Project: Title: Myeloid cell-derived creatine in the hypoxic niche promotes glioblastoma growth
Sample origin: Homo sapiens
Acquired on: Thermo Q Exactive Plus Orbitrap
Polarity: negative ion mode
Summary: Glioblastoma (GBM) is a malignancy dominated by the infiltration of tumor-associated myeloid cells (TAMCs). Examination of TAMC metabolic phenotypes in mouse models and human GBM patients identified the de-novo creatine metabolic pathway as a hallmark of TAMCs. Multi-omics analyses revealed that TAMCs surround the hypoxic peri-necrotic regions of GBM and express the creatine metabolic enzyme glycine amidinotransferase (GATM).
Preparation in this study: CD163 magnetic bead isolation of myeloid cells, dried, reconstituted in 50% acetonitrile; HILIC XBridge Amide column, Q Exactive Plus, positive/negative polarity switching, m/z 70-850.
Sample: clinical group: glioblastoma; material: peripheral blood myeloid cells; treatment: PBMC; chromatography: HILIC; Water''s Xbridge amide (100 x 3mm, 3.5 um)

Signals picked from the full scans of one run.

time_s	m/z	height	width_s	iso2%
86	157.0137	1.2e4	13	-
88	123.9019	1.6e4	15	-
88	118.9308	1.3e4	28	-
90	156.9978	1.2e5	15	-
90	194.9059	5.9e4	81	-
90	156.9856	3.6e4	19	-
90	99.0086	2.0e4	9	-
92	328.9011	2.7e4	13	-
92	232.9791	1.9e4	55	-
92	320.9974	1.6e4	17	-
94	119.0309	2.2e5	19	-
94	194.9887	2.7e4	113	-
94	299.0058	2.2e4	84	-
94	70.9461	1.2e4	15	-
96	119.0707	8.4e4	13	-
96	157.0506	2.8e4	11	-
96	174.0039	2.4e4	25	-
96	159.9395	2.1e4	25	-
98	196.9943	1.9e4	27	-
100	93.3479	1.4e4	23	-
101	119.0306	2.2e5	25	-
101	61.0205	6.6e4	12	-
101	146.0248	3.1e4	124	-
101	155.0463	2.7e4	61	-
101	191.1079	2.7e4	53	-
101	162.9399	2.3e4	29	-
101	277.0074	2.0e4	15	-
101	176.9810	1.9e4	16	-
101	356.1034	1.6e4	19	-
101	257.1145	1.6e4	14	-
103	315.2547	2.6e4	10	-
103	256.9662	2.2e4	21	-
103	133.0507	2.2e4	17	-
103	133.9918	2.0e4	23	-
107	87.0202	1.9e4	23	-
109	156.9979	1.2e5	21	-
109	119.0697	1.1e5	34	-
109	184.8317	2.8e4	77	-
109	182.8346	2.6e4	29	-
109	193.0093	2.1e4	54	-
109	129.0922	1.9e4	17	-
109	220.9961	1.7e4	27	-
109	61.0308	1.3e4	61	-
111	91.0314	2.3e4	12	-
111	116.0739	2.2e4	31	-
111	74.0330	1.8e4	18	-
111	146.0823	1.8e4	12	-
111	120.0362	1.7e4	18	-
111	140.9719	1.5e4	19	-
113	232.9249	3.5e4	107	-
113	117.9287	2.1e4	71	-
115	119.0703	1.0e5	6	-
115	197.0933	2.8e4	75	-
115	364.8900	2.7e4	49	-
115	136.0404	2.1e4	58	-
115	330.9565	1.9e4	15	-
115	391.9781	1.8e4	38	-
117	60.0194	7.7e4	12	-
117	119.0434	3.6e4	65	-
117	418.0180	3.2e4	69	-
117	352.9455	3.1e4	138	-
117	113.0266	2.6e4	63	-
117	120.0166	1.7e4	25	-
119	130.0415	1.9e4	19	-
119	257.9745	1.6e4	19	-
121	119.0306	2.1e5	40	-
121	119.1720	7.9e4	13	-
121	119.0204	5.0e4	58	-
121	119.0504	3.9e4	42	-
121	136.9417	2.6e4	17	-
121	117.9758	1.4e4	18	-
123	119.0313	1.8e5	23	-
123	148.0439	3.5e4	61	-
123	328.9594	3.5e4	73	-
123	143.0714	3.2e4	17	-
123	134.0360	1.8e4	19	-
123	191.1080	1.6e4	13	-
125	159.9653	2.9e4	81	-
125	159.0665	1.9e4	7	-
125	133.9498	1.6e4	25	-
126	146.0823	1.4e4	15	-
128	156.9383	2.2e4	65	-
128	165.0669	2.2e4	11	-
128	60.0048	2.0e4	31	-
128	94.0298	1.9e4	42	-
128	61.0052	1.4e4	10	-
130	115.0037	5.4e4	36	-
130	157.0618	2.6e4	21	-
132	91.0300	4.3e4	11	-
132	185.0820	2.7e4	126	-
132	214.9496	2.5e4	21	-
132	176.9811	2.2e4	27	-
132	174.0041	1.8e4	19	-
132	165.0228	1.7e4	20	-
134	131.0907	9.1e4	83	-
134	99.0084	2.4e4	50	-
134	181.0720	2.1e4	16	-
134	281.1509	1.5e4	12	-
136	122.0247	4.9e4	92	-
136	269.2123	2.6e4	46	-
136	173.0821	2.1e4	38	-
136	118.0412	1.8e4	21	-
136	138.9876	1.7e4	19	-
138	156.9979	1.3e5	40	-
138	327.1146	2.6e4	41	-
138	312.9268	2.2e4	56	-
138	335.0519	2.1e4	23	-
138	93.3479	1.3e4	8	-
140	215.0149	5.7e4	38	-
142	156.9843	5.1e4	49	-
142	328.9011	3.0e4	56	-
142	119.0512	3.0e4	27	-
142	256.9664	2.8e4	29	-
144	119.0308	2.2e5	25	-
144	96.9219	2.4e4	62	-
144	87.0202	2.1e4	29	-
144	129.0923	1.9e4	13	-
144	182.8346	1.9e4	21	-
144	171.8313	1.6e4	14	-
146	94.9251	1.0e5	116	-
146	305.0234	3.7e4	23	-
146	223.0824	2.3e4	21	-
148	196.0252	7.3e4	60	-
148	232.9249	4.1e4	21	-
148	141.0113	3.7e4	40	-
148	147.0664	3.5e4	23	-
148	119.0447	2.9e4	46	-
148	184.8317	2.8e4	42	-
148	72.9932	2.6e4	9	-
148	232.9792	2.6e4	42	-
148	320.9975	2.4e4	23	-
148	165.0669	2.3e4	17	-
148	134.0361	2.0e4	11	-
149	250.9816	1.2e5	125	-
149	278.0007	3.5e4	88	-
149	74.0330	2.5e4	36	-
149	199.1705	1.9e4	12	-
151	269.2487	3.1e4	36	-
151	303.0489	1.4e4	17	-
153	134.8654	3.1e4	38	-
153	143.0714	2.7e4	32	-
153	159.0857	2.6e4	50	-
153	287.9117	2.5e4	40	-
153	157.0506	2.3e4	29	-
153	192.9675	2.1e4	15	-
155	119.1720	1.2e5	12	-
155	118.9992	9.0e4	29	-
155	91.0303	6.1e4	99	-
155	489.2775	3.6e4	12	-
155	116.0739	1.7e4	15	-
155	146.0824	1.4e4	15	-
157	298.9432	3.1e4	23	-
157	190.9705	2.7e4	12	-
159	239.0674	8.7e4	10	-
159	119.0708	7.6e4	21	-
161	421.2269	1.8e5	8	-
161	105.9604	7.1e4	8	-
161	571.2608	5.5e4	8	-
163	293.1793	2.3e5	6	-
163	485.0691	1.0e5	8	-
163	485.2825	8.9e4	10	-
163	171.0777	2.2e4	21	-
163	315.2545	2.1e4	49	-
163	61.0052	1.3e4	25	-
165	249.0228	1.5e5	8	-
165	319.1588	1.2e5	6	-
165	564.3458	8.2e4	9	-
165	112.8960	3.9e4	30	-
165	391.9782	2.5e4	21	-
167	119.0308	2.1e5	34	-
167	309.1743	1.6e5	8	-
167	314.0778	1.5e5	9	-
167	315.0750	1.3e5	6	-
167	118.0510	9.6e4	113	-
167	136.8917	8.5e4	21	-
167	118.8973	7.9e4	23	-
167	91.0220	6.1e4	9	-
167	60.0296	2.4e4	23	-
169	240.0587	1.5e5	13	-
169	241.0566	1.5e5	11	-
169	223.0285	1.3e5	9	-
169	250.1451	7.3e4	7	-
169	118.8994	4.2e4	27	-
169	60.0660	2.1e4	28	-
171	203.0022	2.5e5	5	-
171	206.9526	2.5e5	5	-
171	225.0621	1.6e5	11	-
171	119.0000	1.2e5	28	-
171	596.3347	7.7e4	7	-
172	166.0406	6.1e4	11	-
174	221.1548	2.8e5	6	-
174	112.0153	7.9e4	62	-
176	108.5688	1.9e5	7	-
176	254.9680	1.9e5	76	-
176	562.2604	1.6e5	8	-
176	267.0906	1.1e5	15	-
178	158.9392	1.3e5	135	-
178	102.0560	9.4e4	143	-
178	301.0518	9.0e4	20	-
178	172.0981	7.7e4	13	-
180	119.0308	2.1e5	38	-
181	270.0258	1.2e5	7	-
181	215.0151	1.1e5	5	-
181	341.2705	9.7e4	7	-
183	269.2486	2.2e5	7	-
183	796.4004	2.2e5	6	-
183	421.1561	2.0e5	6	-
183	156.9979	1.2e5	32	-
183	175.0013	9.8e4	13	-
183	135.9711	6.4e4	10	-
183	243.0279	5.5e4	10	-
185	277.2175	2.3e5	6	-
185	267.2332	1.2e5	8	-
185	132.9544	8.9e4	17	-
185	171.1029	8.9e4	10	-
185	97.0406	7.8e4	26	-
185	241.0306	7.1e4	10	-
185	119.0201	4.0e4	40	-
187	241.2173	1.7e5	8	-
187	433.2289	1.4e5	8	-
187	149.0608	6.1e4	8	-
189	208.9347	2.7e5	15	-
189	96.9696	2.0e5	9	-
189	119.0304	2.0e5	15	-
189	225.0621	1.6e5	7	-
189	165.0409	1.3e5	11	-
189	138.0197	1.2e5	7	-
189	122.0240	4.3e4	15	-
191	297.2437	2.7e5	17	-
191	461.1823	1.7e5	9	-
191	135.0452	1.3e5	19	-
191	101.0607	5.5e4	46	-
191	202.0264	3.2e4	44	-
191	112.0235	3.0e4	13	-
193	144.0456	8.2e4	9	-
193	225.1861	6.0e4	7	-
194	251.0205	1.5e5	17	-
194	151.0401	7.5e4	13	-
194	319.0470	6.4e4	13	-
196	199.1704	2.2e5	10	-
196	286.9508	1.6e5	8	-
196	174.9860	1.3e5	11	-
196	197.9631	7.2e4	8	-
196	208.9735	6.8e4	15	-
196	170.9442	4.5e4	11	-
196	146.0249	3.6e4	19	-
196	99.0072	3.2e4	21	-
198	240.8980	2.1e5	7	-
198	299.2594	1.7e5	10	-
198	112.9888	1.4e5	13	-
198	262.8798	1.2e5	7	-
198	278.8539	6.5e4	9	-
200	312.8708	2.0e5	7	-
200	316.7394	1.4e5	13	-
200	298.9512	1.1e5	9	-
200	119.0694	1.0e5	85	-
200	318.7377	5.2e4	9	-
202	295.2280	1.3e5	11	-
202	300.8704	1.1e5	9	-
202	269.2121	1.1e5	13	-
202	188.9056	1.0e5	9	-
202	126.9009	1.0e5	9	-
202	106.0410	7.1e4	15	-
202	126.8663	4.9e4	9	-
202	126.9434	4.9e4	9	-
202	127.0558	3.4e4	11	-
204	119.0306	2.0e5	19	-
204	126.9000	1.1e5	11	-
204	502.1577	6.1e4	11	-
204	109.0407	4.9e4	19	-
206	91.0302	4.9e4	26	-
206	196.8428	2.9e4	11	-
208	171.1392	2.1e5	10	-
208	94.9251	1.1e5	53	-
208	271.2279	1.1e5	15	-
208	196.0252	8.5e4	31	-
208	453.1324	6.3e4	10	-
208	112.9992	5.4e4	30	-
208	224.8035	3.7e4	11	-
210	852.6194	1.4e5	8	-
210	197.0489	8.0e4	13	-
210	215.1652	6.1e4	15	-
210	477.1769	4.4e4	11	-
210	133.9918	4.0e4	8	-
210	99.0084	2.6e4	11	-
210	222.0440	1.9e4	9	-
210	60.0660	1.5e4	15	-
212	866.5981	2.5e5	8	-
212	864.5829	2.3e5	8	-
212	293.1759	1.6e5	8	-
212	868.6117	1.4e5	8	-
212	233.0125	1.3e5	9	-
212	156.9979	1.2e5	26	-
212	311.2230	9.9e4	8	-
212	329.1529	7.8e4	6	-
212	180.0415	4.2e4	38	-
212	171.0663	3.8e4	17	-
214	840.5832	2.7e5	7	-
214	139.0071	1.6e5	9	-
214	175.0013	1.3e5	33	-
214	119.0006	1.0e5	25	-
214	132.9544	8.5e4	35	-
214	192.9134	8.4e4	9	-
214	194.9104	6.7e4	9	-
214	152.9862	6.2e4	7	-
214	119.0808	4.1e4	101	-
214	156.9855	3.6e4	23	-
214	458.2780	3.0e4	7	-
214	118.0411	2.6e4	7	-
214	459.2621	2.6e4	9	-
215	157.1234	2.1e5	11	-
215	722.5170	9.2e4	7	-
215	420.2506	6.3e4	11	-
215	115.0037	5.2e4	27	-
215	127.0401	3.1e4	9	-
217	816.5809	2.9e5	7	-
217	216.9854	2.7e5	7	-
217	410.2220	2.1e5	15	37
217	818.5956	2.1e5	7	-
217	437.2412	5.8e4	25	-
217	243.0275	5.3e4	21	-
217	118.0300	2.4e4	17	-
217	343.2860	2.3e4	13	-
217	229.1444	1.9e4	13	-
217	303.0485	1.9e4	13	-
219	159.0664	1.6e5	8	-
219	156.9979	1.2e5	23	-
219	241.0305	1.1e5	33	-
219	196.9947	9.8e4	9	-
219	124.0404	8.4e4	101	-
219	199.0613	6.6e4	15	-
219	301.0518	6.3e4	32	-
219	115.0765	6.3e4	10	-
219	277.0072	5.3e4	23	-
219	215.1288	3.8e4	13	-
219	325.1848	2.8e4	13	-
219	239.0597	2.5e4	13	-
219	190.9704	2.2e4	17	-
219	113.0266	2.1e4	11	-
219	140.0355	1.9e4	17	-
221	119.0308	2.1e5	32	-
221	201.1497	1.3e5	10	-
221	213.1496	1.1e5	6	-
221	187.1339	9.1e4	8	-
221	155.0714	6.4e4	8	-
221	267.0906	6.2e4	21	-
221	141.9238	5.7e4	95	-
221	163.9660	4.6e4	71	-
221	208.9084	3.4e4	36	-
221	136.9994	2.8e4	27	-
221	74.0330	2.5e4	23	-
223	124.9914	1.5e5	8	-
223	60.0189	1.2e5	19	-
223	119.0407	9.7e4	218	-
223	246.0079	9.5e4	6	-
223	215.0149	7.3e4	21	-
223	199.1340	5.6e4	17	-
223	118.8991	5.2e4	27	-
223	122.0247	5.0e4	67	-
223	352.9454	4.6e4	23	-
223	209.9343	4.5e4	31	-
223	92.0116	3.9e4	76	-
223	159.9923	3.9e4	111	-
223	217.0115	3.4e4	25	-
223	232.9792	2.9e4	36	-
223	211.9313	2.6e4	21	-
223	89.9959	2.5e4	36	-
223	87.0203	2.3e4	13	-
225	84.0094	1.9e5	34	-
225	158.9391	1.0e5	34	-
225	156.9841	5.7e4	92	-
225	60.0048	2.0e4	34	-
227	119.0310	2.2e5	21	-
227	82.9544	1.4e5	12	-
227	84.9515	4.5e4	12	-
227	288.9090	3.6e4	21	-
227	232.9248	2.6e4	29	-
227	165.0669	2.6e4	29	-
229	119.0699	9.5e4	14	-
229	286.9120	7.9e4	23	-
229	125.0433	2.1e4	15	-
231	208.9859	2.0e5	14	-
231	250.9816	8.8e4	31	-
231	100.9608	5.2e4	19	-
231	121.9996	4.2e4	49	-
231	252.9786	3.7e4	31	-
231	328.9009	2.5e4	17	-
231	146.0249	1.9e4	33	-
233	116.9286	1.3e5	36	-
233	213.0153	8.4e4	31	-
233	210.9829	6.9e4	13	-
233	398.0321	2.4e4	27	-
235	266.0788	3.6e4	9	-
235	129.0922	3.5e4	9	-
237	159.1028	1.5e5	8	-
237	761.5880	1.1e5	6	-
237	119.0008	9.0e4	11	-
237	173.1184	8.2e4	13	-
237	187.1340	8.2e4	10	-
237	185.1185	6.3e4	10	-
